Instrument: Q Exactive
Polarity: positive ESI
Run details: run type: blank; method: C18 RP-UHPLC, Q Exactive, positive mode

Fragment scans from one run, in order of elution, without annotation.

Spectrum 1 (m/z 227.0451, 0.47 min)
{84.9598, 36}
{90.9766, 7}
{98.9866, 12}
{101.9863, 7}
{102.9702, 7}
{116.9970, 12}
{119.9967, 4}
{135.0077, 9}
{144.9920, 40}
{161.9694, 2}
{163.0026, 100}
{163.9402, 4}
{181.0133, 12}
{181.9506, 3}
{186.0186, 14}

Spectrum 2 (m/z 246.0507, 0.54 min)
{84.9598, 22}
{98.9866, 11}
{101.9862, 6}
{102.9702, 5}
{116.9972, 10}
{124.0868, 4}
{135.0078, 5}
{144.9920, 46}
{163.0026, 100}
{164.0061, 4}
{177.9671, 8}
{180.9758, 3}
{181.0131, 10}
{186.0184, 16}
{195.9778, 3}
{205.0242, 9}

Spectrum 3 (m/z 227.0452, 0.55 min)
{84.9598, 43}
{90.9766, 8}
{98.9865, 18}
{101.9863, 8}
{102.9702, 8}
{111.0920, 2}
{116.9971, 14}
{119.9965, 4}
{125.9866, 2}
{135.0077, 10}
{144.9919, 40}
{156.9928, 3}
{161.9697, 2}
{163.0026, 100}
{163.9409, 5}
{181.0130, 10}
{181.9505, 4}
{186.0184, 15}
{186.9562, 3}
{200.0124, 2}

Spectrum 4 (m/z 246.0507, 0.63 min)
{84.9597, 21}
{90.9476, 3}
{98.9865, 11}
{101.9861, 5}
{102.9701, 4}
{116.9973, 7}
{124.0869, 4}
{135.0075, 4}
{144.9919, 42}
{163.0025, 100}
{177.9670, 11}
{180.9764, 3}
{181.0126, 11}
{186.0188, 17}
{195.9776, 4}
{205.0243, 13}

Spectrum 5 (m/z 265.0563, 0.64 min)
{84.9598, 17}
{98.9867, 12}
{116.9970, 4}
{122.0715, 7}
{132.9584, 3}
{144.0484, 3}
{144.9920, 58}
{148.9880, 3}
{163.0025, 100}
{174.2097, 3}
{177.9671, 34}
{181.0134, 15}
{186.0184, 14}
{191.9930, 5}
{194.9948, 3}
{195.9771, 5}
{205.0246, 22}
{210.0048, 17}

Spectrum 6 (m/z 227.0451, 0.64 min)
{84.9598, 33}
{90.9766, 8}
{98.9865, 14}
{101.9863, 7}
{102.9701, 7}
{116.9971, 11}
{119.9967, 3}
{135.0076, 9}
{143.9973, 2}
{144.9919, 41}
{161.9697, 3}
{163.0025, 100}
{163.9406, 6}
{181.0132, 10}
{181.9504, 3}
{186.0183, 18}
{186.9563, 3}

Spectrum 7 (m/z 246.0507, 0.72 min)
{84.9597, 22}
{98.9865, 10}
{101.9863, 5}
{102.9703, 4}
{116.9973, 9}
{119.9969, 4}
{124.0872, 3}
{135.0074, 6}
{144.9919, 51}
{163.0026, 100}
{164.0059, 4}
{177.9666, 10}
{181.0130, 10}
{186.0186, 16}
{205.0242, 11}
{205.9620, 3}

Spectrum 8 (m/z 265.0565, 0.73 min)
{84.9599, 19}
{90.9481, 3}
{98.9866, 5}
{101.9864, 5}
{122.0710, 11}
{134.9615, 3}
{135.0070, 4}
{144.9920, 60}
{149.9724, 3}
{163.0026, 100}
{177.9672, 41}
{181.0127, 7}
{186.0184, 13}
{191.9943, 4}
{195.9777, 5}
{205.0244, 26}
{205.9627, 4}
{210.0038, 21}
{237.9989, 5}

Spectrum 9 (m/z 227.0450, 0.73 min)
{84.9597, 37}
{90.9767, 7}
{98.9866, 17}
{101.9859, 6}
{102.9702, 7}
{116.9970, 14}
{119.9967, 5}
{128.9509, 3}
{135.0074, 9}
{144.9919, 40}
{156.9927, 3}
{163.0026, 100}
{163.9404, 5}
{181.0131, 10}
{181.9505, 3}
{186.0184, 18}

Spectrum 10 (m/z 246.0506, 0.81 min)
{84.9598, 23}
{90.9476, 3}
{98.9865, 9}
{101.9863, 6}
{102.9702, 5}
{116.9970, 8}
{119.9967, 2}
{124.0866, 5}
{135.0076, 5}
{144.9920, 50}
{163.0026, 100}
{164.0067, 2}
{177.9671, 11}
{180.9749, 2}
{181.0133, 11}
{186.0186, 17}
{195.9775, 3}
{205.0245, 11}
{205.9622, 3}

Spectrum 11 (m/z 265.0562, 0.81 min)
{84.9600, 21}
{90.9475, 4}
{98.9864, 15}
{101.9859, 5}
{105.9681, 4}
{116.9971, 5}
{122.0712, 8}
{124.9779, 4}
{134.9613, 6}
{135.0073, 4}
{144.9921, 56}
{148.9888, 7}
{163.0026, 100}
{177.9670, 52}
{181.0140, 5}
{186.0191, 8}
{191.9946, 4}
{194.9936, 6}
{195.9772, 12}
{205.0249, 23}
{210.0045, 25}

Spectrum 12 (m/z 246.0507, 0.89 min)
{84.9598, 25}
{90.9478, 3}
{98.9866, 11}
{101.9864, 6}
{102.9703, 4}
{116.9969, 7}
{124.0870, 7}
{135.0077, 5}
{144.9920, 47}
{163.0026, 100}
{177.0303, 2}
{177.9669, 14}
{180.9756, 3}
{181.0128, 10}
{186.0185, 24}
{195.9778, 3}
{205.0244, 17}
{205.9614, 3}

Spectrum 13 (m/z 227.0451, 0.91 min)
{84.9598, 38}
{90.9767, 9}
{98.9866, 15}
{101.9861, 7}
{102.9702, 5}
{116.9970, 12}
{119.9967, 3}
{120.9808, 2}
{125.9861, 4}
{128.9508, 2}
{135.0075, 10}
{140.0131, 2}
{144.9920, 43}
{146.9613, 3}
{163.0026, 100}
{163.9403, 6}
{181.0133, 11}
{181.9500, 4}
{186.0185, 25}
{186.9560, 4}
{204.0291, 2}

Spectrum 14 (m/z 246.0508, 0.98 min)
{84.9598, 22}
{90.9477, 3}
{98.9865, 10}
{101.9865, 6}
{102.9699, 4}
{116.9970, 8}
{124.0869, 8}
{125.9860, 3}
{135.0076, 5}
{144.9920, 50}
{163.0026, 100}
{164.0057, 3}
{177.0295, 3}
{177.9672, 14}
{180.9756, 3}
{181.0133, 10}
{186.0185, 30}
{195.9781, 5}
{204.0288, 3}
{205.0245, 13}
{205.9620, 3}
{218.9939, 2}

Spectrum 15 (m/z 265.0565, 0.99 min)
{84.9597, 27}
{90.9765, 4}
{98.9867, 8}
{116.9971, 15}
{122.0713, 6}
{134.9613, 5}
{144.9920, 66}
{148.9885, 4}
{163.0027, 100}
{177.9671, 64}
{181.0136, 6}
{186.0185, 26}
{194.9932, 18}
{195.9776, 13}
{200.1762, 4}
{202.9626, 4}
{205.0246, 41}
{205.9619, 4}
{210.0048, 36}
{218.9940, 6}
{220.9719, 5}
{237.9988, 14}

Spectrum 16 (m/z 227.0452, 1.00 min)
{84.9597, 41}
{90.9767, 12}
{98.9865, 17}
{101.9862, 8}
{102.9701, 5}
{116.9971, 13}
{119.9968, 4}
{120.9809, 2}
{125.9861, 4}
{128.9506, 3}
{135.0076, 9}
{144.9919, 45}
{158.0233, 3}
{161.9696, 2}
{163.0025, 100}
{163.9400, 7}
{164.0054, 3}
{181.0131, 10}
{181.9500, 4}
{186.0184, 35}
{186.9557, 6}
{204.0292, 3}

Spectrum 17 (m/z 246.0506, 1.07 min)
{84.9597, 31}
{90.9477, 4}
{98.9865, 14}
{101.9863, 6}
{102.9703, 4}
{116.9972, 8}
{124.0869, 12}
{125.9862, 4}
{135.0081, 6}
{140.0131, 3}
{144.9920, 53}
{163.0026, 100}
{164.0061, 3}
{177.9671, 16}
{180.9753, 4}
{181.0128, 10}
{186.0184, 42}
{195.9783, 6}
{204.0290, 3}
{205.0244, 15}
{205.9622, 5}
{218.9935, 3}

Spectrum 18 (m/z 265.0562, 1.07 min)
{84.9597, 15}
{90.9478, 9}
{98.9864, 6}
{116.9970, 5}
{122.0714, 8}
{134.9609, 8}
{144.0471, 6}
{144.9921, 53}
{163.0026, 100}
{166.9981, 6}
{177.9673, 75}
{181.0136, 5}
{186.0181, 32}
{191.9926, 14}
{194.9924, 12}
{195.9789, 27}
{205.0249, 28}
{205.9616, 7}
{210.0049, 40}
{218.9933, 14}
{219.9888, 5}
{237.9998, 14}

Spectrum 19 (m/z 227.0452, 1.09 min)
{84.9598, 41}
{90.9766, 12}
{98.9866, 17}
{101.9862, 8}
{102.9703, 7}
{116.9971, 12}
{119.9965, 2}
{125.9860, 5}
{128.9507, 4}
{135.0076, 8}
{140.0128, 4}
{143.9969, 2}
{144.9920, 44}
{163.0026, 100}
{163.9405, 7}
{163.9647, 2}
{164.0058, 2}
{181.0132, 11}
{181.9504, 4}
{186.0185, 48}
{186.9560, 5}
{204.0295, 3}

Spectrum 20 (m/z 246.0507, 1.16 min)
{84.9597, 32}
{90.9478, 4}
{98.9866, 17}
{101.9860, 7}
{102.9701, 6}
{116.9970, 12}
{119.9965, 4}
{124.0868, 16}
{125.9861, 3}
{135.0074, 6}
{140.0129, 3}
{144.9919, 59}
{158.0246, 3}
{163.0026, 100}
{177.9668, 17}
{181.0130, 11}
{186.0185, 46}
{195.9777, 5}
{204.0293, 3}
{205.0242, 15}
{205.9622, 3}
{218.9940, 5}

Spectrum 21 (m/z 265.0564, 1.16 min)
{84.9598, 20}
{90.9477, 6}
{98.9868, 7}
{122.0715, 13}
{134.9612, 5}
{144.0486, 4}
{144.9922, 47}
{148.9882, 6}
{163.0027, 100}
{177.9669, 58}
{181.0131, 13}
{186.0184, 42}
{191.9938, 7}
{194.9933, 13}
{195.9780, 8}
{205.0241, 36}
{205.9615, 5}
{210.0047, 38}
{218.9942, 20}
{220.9741, 5}
{238.0001, 13}
{246.0507, 7}

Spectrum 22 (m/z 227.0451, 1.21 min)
{84.9597, 48}
{90.9767, 14}
{98.9865, 19}
{101.9863, 7}
{102.9702, 7}
{116.9971, 11}
{119.9967, 3}
{125.9861, 7}
{128.9504, 3}
{135.0077, 10}
{140.0131, 5}
{143.9972, 4}
{144.9920, 50}
{158.0234, 4}
{161.9698, 3}
{163.0025, 100}
{163.9401, 7}
{181.0131, 10}
{181.9506, 4}
{186.0184, 67}
{186.9560, 7}
{204.0295, 5}

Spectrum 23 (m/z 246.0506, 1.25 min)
{84.9597, 25}
{90.9478, 4}
{98.9865, 12}
{101.9861, 5}
{116.9970, 10}
{124.0869, 27}
{135.0076, 6}
{140.0129, 5}
{144.9919, 53}
{163.0026, 100}
{164.0059, 4}
{177.9670, 17}
{180.9756, 4}
{181.0133, 9}
{186.0185, 64}
{195.9775, 6}
{204.0289, 4}
{205.0241, 12}
{205.9628, 5}
{218.9942, 6}

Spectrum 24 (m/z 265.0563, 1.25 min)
{83.0606, 6}
{84.9599, 22}
{98.9868, 9}
{122.0715, 9}
{134.9611, 6}
{135.0075, 5}
{144.9921, 61}
{148.9882, 9}
{149.9717, 6}
{163.0025, 100}
{177.9669, 77}
{181.0128, 9}
{186.0182, 48}
{191.9936, 19}
{194.9938, 21}
{195.9772, 19}
{200.9850, 5}
{205.0244, 29}
{210.0042, 65}
{218.9934, 26}
{237.9995, 6}

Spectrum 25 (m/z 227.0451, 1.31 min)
{84.9598, 53}
{90.9766, 14}
{98.9865, 22}
{101.9864, 8}
{102.9702, 8}
{116.9970, 16}
{125.9861, 8}
{135.0077, 8}
{140.0132, 6}
{143.9970, 4}
{144.9919, 51}
{158.0240, 5}
{161.9693, 5}
{163.0026, 100}
{163.9401, 5}
{167.0127, 4}
{181.0129, 10}
{184.9857, 4}
{186.0185, 74}
{186.9560, 7}
{204.0286, 7}
{227.0452, 4}

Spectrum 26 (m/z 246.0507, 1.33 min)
{84.9597, 27}
{90.9478, 2}
{98.9866, 13}
{101.9861, 7}
{102.9700, 4}
{116.9970, 9}
{124.0868, 34}
{125.9864, 8}
{135.0075, 4}
{140.0132, 3}
{144.9919, 55}
{163.0026, 100}
{177.9671, 18}
{181.0132, 8}
{186.0184, 72}
{187.0211, 3}
{195.9768, 4}
{203.9921, 5}
{204.0295, 5}
{205.0242, 14}
{205.9615, 6}
{218.9932, 10}

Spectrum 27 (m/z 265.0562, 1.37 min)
{84.9599, 13}
{116.9969, 9}
{134.9612, 14}
{144.0463, 7}
{144.9923, 68}
{145.9401, 7}
{148.9886, 11}
{163.0025, 98}
{177.9675, 100}
{181.0135, 9}
{186.0188, 81}
{191.9940, 31}
{194.9929, 29}
{195.9771, 22}
{200.9827, 12}
{205.0248, 32}
{205.9603, 7}
{210.0042, 59}
{218.9927, 25}
{224.0292, 8}
{237.9986, 14}
{243.9878, 10}

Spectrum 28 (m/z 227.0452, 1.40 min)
{84.9597, 49}
{90.9766, 15}
{98.9865, 18}
{101.9864, 8}
{102.9701, 8}
{116.9970, 14}
{125.9862, 14}
{135.0077, 10}
{140.0130, 7}
{140.9955, 5}
{144.9920, 47}
{158.0237, 6}
{161.9695, 8}
{163.0026, 98}
{163.9406, 8}
{181.0133, 10}
{184.9853, 9}
{186.0185, 100}
{186.9564, 8}
{186.9807, 5}
{204.0294, 8}
{227.0455, 7}

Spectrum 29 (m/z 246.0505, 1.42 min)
{84.9597, 34}
{98.9865, 22}
{101.9861, 6}
{116.9971, 9}
{124.0869, 54}
{125.9863, 6}
{136.9853, 9}
{144.9919, 66}
{163.0025, 100}
{177.9672, 24}
{180.9750, 7}
{181.0131, 9}
{182.9702, 8}
{186.0185, 93}
{195.9774, 6}
{203.9909, 10}
{204.0288, 7}
{205.0244, 17}
{205.9623, 7}
{205.9865, 8}
{218.9931, 12}
{227.0453, 7}

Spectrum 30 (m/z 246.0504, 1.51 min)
{84.9599, 28}
{98.9866, 15}
{101.9861, 6}
{102.9703, 6}
{116.9970, 7}
{124.0868, 67}
{125.9861, 7}
{136.9854, 8}
{144.9919, 49}
{163.0026, 94}
{177.9672, 19}
{180.9748, 10}
{181.0129, 8}
{182.9706, 8}
{186.0185, 100}
{203.9920, 13}
{204.0288, 7}
{205.0240, 15}
{205.9620, 7}
{205.9868, 13}
{218.9946, 10}
{227.0444, 7}

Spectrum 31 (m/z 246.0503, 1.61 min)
{84.9598, 29}
{90.9476, 4}
{98.9865, 11}
{116.9970, 5}
{124.0869, 100}
{125.9859, 10}
{132.9906, 4}
{136.9852, 11}
{138.9809, 8}
{144.9919, 43}
{160.0010, 5}
{163.0025, 62}
{177.9667, 24}
{180.9758, 16}
{181.0132, 4}
{182.9705, 10}
{186.0183, 84}
{203.9914, 21}
{205.0240, 14}
{205.9864, 17}
{218.9936, 12}
{227.0451, 4}

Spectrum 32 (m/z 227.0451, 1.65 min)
{84.9598, 46}
{90.9766, 18}
{98.9866, 17}
{114.9562, 10}
{116.9718, 12}
{116.9972, 12}
{117.9796, 17}
{119.9750, 10}
{125.9860, 14}
{139.9877, 12}
{140.0130, 10}
{140.9958, 14}
{142.9909, 11}
{144.9919, 43}
{161.9695, 16}
{163.0025, 70}
{163.9649, 12}
{184.9853, 26}
{186.0184, 100}
{186.9558, 9}
{186.9807, 17}
{227.0456, 10}

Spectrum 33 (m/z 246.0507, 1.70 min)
{84.9598, 18}
{116.9972, 4}
{124.0869, 100}
{125.9863, 4}
{132.9904, 7}
{136.9851, 16}
{138.9810, 8}
{140.0130, 4}
{144.9918, 32}
{160.0015, 15}
{161.9968, 8}
{163.0027, 48}
{177.9670, 15}
{180.9753, 15}
{181.0132, 7}
{182.9709, 11}
{186.0185, 71}
{203.9915, 31}
{204.9901, 7}
{205.0246, 11}
{205.9867, 20}
{218.9935, 14}

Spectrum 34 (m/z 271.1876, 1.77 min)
{97.9462, 3}
{114.0316, 3}
{140.1589, 3}
{142.9480, 3}
{155.0903, 3}
{159.8272, 3}
{197.9959, 3}
{230.1397, 4}
{230.2483, 4}
{254.2473, 23}
{271.1877, 100}

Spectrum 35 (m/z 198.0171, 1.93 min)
{100.0754, 2}
{102.0913, 5}
{112.0753, 3}
{113.9635, 3}
{114.9800, 7}
{115.9641, 94}
{132.9905, 19}
{133.9745, 21}
{154.9903, 3}
{156.9907, 100}
{157.9893, 2}
{158.0811, 3}
{158.1540, 89}
{198.0171, 3}

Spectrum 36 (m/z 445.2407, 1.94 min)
{222.1263, 3}
{225.1037, 3}
{353.8876, 3}
{354.1406, 3}
{369.4235, 3}
{374.1839, 3}
{399.2366, 16}
{400.2434, 4}
{445.2398, 100}

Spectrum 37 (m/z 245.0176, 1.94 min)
{84.9597, 8}
{91.9639, 11}
{107.9591, 10}
{114.9799, 11}
{118.9747, 11}
{132.9908, 13}
{133.9618, 12}
{134.9698, 6}
{136.9855, 43}
{144.9920, 12}
{150.9649, 10}
{157.9862, 12}
{160.0015, 44}
{162.9651, 11}
{163.0025, 14}
{180.9753, 43}
{186.0184, 28}
{199.0124, 15}
{201.9904, 9}
{202.9919, 8}
{203.9913, 100}
{245.0173, 21}

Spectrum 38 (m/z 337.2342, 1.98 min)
{90.9766, 33}
{91.9271, 4}
{127.0371, 5}
{158.9643, 17}
{226.9518, 7}
{261.0627, 3}
{337.2337, 100}

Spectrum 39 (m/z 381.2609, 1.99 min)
{81.3629, 2}
{88.3215, 2}
{111.8323, 2}
{125.5801, 2}
{171.0627, 20}
{381.2610, 100}

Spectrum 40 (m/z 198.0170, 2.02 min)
{102.0914, 6}
{114.9802, 7}
{115.9640, 83}
{132.9906, 14}
{133.9745, 18}
{154.9899, 2}
{156.9907, 100}
{158.1539, 53}
{198.0168, 2}

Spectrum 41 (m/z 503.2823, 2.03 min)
{89.9371, 3}
{132.9915, 3}
{239.8233, 3}
{241.2245, 3}
{244.2661, 3}
{262.3193, 3}
{299.7173, 4}
{399.2337, 6}
{457.2772, 18}
{503.2820, 100}

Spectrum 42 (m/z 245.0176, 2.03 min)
{91.9640, 5}
{114.9801, 8}
{118.9749, 8}
{132.9907, 15}
{133.9617, 10}
{134.9698, 5}
{136.9854, 36}
{150.9645, 7}
{157.9863, 11}
{160.0016, 49}
{162.9072, 9}
{162.9645, 12}
{173.9810, 7}
{180.9753, 35}
{186.0185, 15}
{199.0126, 16}
{201.9910, 6}
{202.9928, 11}
{203.9913, 100}
{204.9926, 7}
{222.0018, 5}
{245.0177, 27}

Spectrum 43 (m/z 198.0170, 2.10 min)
{102.0913, 3}
{113.9636, 5}
{114.9801, 7}
{115.9640, 77}
{132.9906, 16}
{133.9745, 14}
{154.9901, 4}
{156.9907, 100}
{157.9935, 4}
{158.1539, 49}
{198.0165, 4}

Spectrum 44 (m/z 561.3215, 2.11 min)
{183.9708, 3}
{515.3185, 14}
{516.3203, 4}
{561.3253, 100}

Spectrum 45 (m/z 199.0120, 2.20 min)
{76.9332, 2}
{90.9766, 30}
{102.0916, 2}
{114.9800, 7}
{115.9640, 69}
{117.9595, 48}
{132.9906, 18}
{133.9744, 15}
{135.9701, 12}
{156.9907, 100}
{157.9933, 3}
{158.1540, 51}
{158.9860, 63}
{159.1574, 6}
{174.0173, 2}

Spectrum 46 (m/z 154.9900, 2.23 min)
{86.0713, 2}
{90.0009, 4}
{112.0179, 14}
{113.0166, 43}
{114.0166, 18}
{114.0292, 4}
{114.0662, 100}
{114.0913, 60}
{115.0697, 4}
{115.0947, 5}
{119.9571, 2}
{133.0320, 4}
{143.9809, 2}

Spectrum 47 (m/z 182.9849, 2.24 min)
{100.9565, 3}
{101.0712, 2}
{113.9635, 3}
{114.9801, 3}
{116.9727, 3}
{118.9672, 33}
{120.0147, 10}
{121.0149, 17}
{122.0123, 6}
{130.0210, 3}
{132.9904, 4}
{134.9856, 3}
{139.9878, 30}
{140.9932, 4}
{141.0658, 10}
{141.9833, 100}
{142.0264, 11}
{142.9840, 2}
{154.9902, 3}
{156.9895, 2}
{157.9856, 3}
{162.0413, 3}

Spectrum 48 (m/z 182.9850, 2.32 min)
{100.9573, 3}
{101.0710, 3}
{113.9641, 4}
{114.9799, 5}
{116.9724, 2}
{118.9672, 35}
{120.0149, 18}
{121.0154, 19}
{122.0126, 5}
{130.0208, 3}
{131.0182, 3}
{132.9906, 13}
{134.9862, 2}
{139.9880, 30}
{140.9943, 3}
{141.0660, 10}
{141.9833, 100}
{142.0267, 4}
{143.0343, 4}
{154.9906, 3}
{156.9908, 3}
{162.0413, 4}

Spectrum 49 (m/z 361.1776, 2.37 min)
{90.9766, 14}
{164.2049, 7}
{319.2226, 7}
{341.2722, 7}
{361.1796, 100}

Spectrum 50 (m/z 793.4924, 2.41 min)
{103.7522, 5}
{112.3890, 6}
{184.0729, 44}
{543.4687, 6}
{793.4920, 100}

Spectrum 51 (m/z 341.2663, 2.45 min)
{90.9765, 8}
{174.0462, 2}
{184.8887, 10}
{188.7753, 2}
{188.7924, 2}
{283.2620, 9}
{341.2662, 100}

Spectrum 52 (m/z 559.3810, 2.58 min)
{115.2679, 2}
{135.5010, 2}
{171.9756, 2}
{559.3818, 100}

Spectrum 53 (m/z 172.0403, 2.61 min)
{86.0966, 4}
{90.9766, 14}
{100.1119, 2}
{130.0610, 4}
{130.1590, 100}
{131.1625, 12}

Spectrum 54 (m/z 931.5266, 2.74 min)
{268.9793, 3}
{272.2619, 2}
{286.9897, 100}
{287.9945, 7}
{305.0006, 2}
{328.0162, 14}
{485.2043, 3}
{931.5223, 17}

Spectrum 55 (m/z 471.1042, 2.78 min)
{90.9767, 61}
{116.0529, 32}
{158.9642, 62}
{160.8530, 5}
{172.1157, 34}
{226.9514, 100}
{431.1843, 5}
{471.1042, 33}

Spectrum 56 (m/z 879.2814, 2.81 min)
{116.0527, 23}
{128.1433, 6}
{146.9822, 5}
{172.1153, 46}
{286.9902, 3}
{309.0505, 5}
{471.1049, 100}
{472.1071, 22}
{810.5807, 2}

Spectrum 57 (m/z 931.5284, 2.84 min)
{124.9376, 2}
{268.9799, 4}
{286.9575, 3}
{286.9897, 100}
{287.9933, 2}
{304.9985, 3}
{328.0169, 11}
{719.4782, 2}
{931.5229, 20}

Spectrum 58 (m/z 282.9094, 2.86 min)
{85.1011, 4}
{90.9767, 11}
{106.9501, 2}
{178.9584, 2}
{201.9753, 3}
{242.2840, 100}
{243.2871, 20}
{254.9183, 2}

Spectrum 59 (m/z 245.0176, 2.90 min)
{107.9589, 5}
{114.9800, 8}
{118.9748, 5}
{132.9906, 11}
{133.9619, 6}
{136.9855, 22}
{150.9648, 6}
{156.9904, 4}
{157.9860, 9}
{158.9945, 4}
{160.0015, 44}
{162.9070, 24}
{162.9645, 8}
{173.9807, 6}
{174.9884, 4}
{180.9753, 22}
{199.0123, 15}
{201.0277, 6}
{203.9342, 4}
{203.9912, 100}
{204.9910, 7}
{245.0177, 30}

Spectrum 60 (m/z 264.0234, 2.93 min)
{90.9800, 35}
{108.9909, 7}
{114.9801, 18}
{132.9902, 12}
{133.9858, 39}
{136.9857, 2}
{139.9878, 2}
{151.9967, 7}
{156.9908, 2}
{157.9861, 8}
{160.0019, 4}
{175.0124, 47}
{176.9918, 42}
{195.0020, 3}
{199.0124, 6}
{203.9919, 6}
{218.0184, 100}
{219.0180, 10}
{222.9754, 2}
{222.9968, 3}
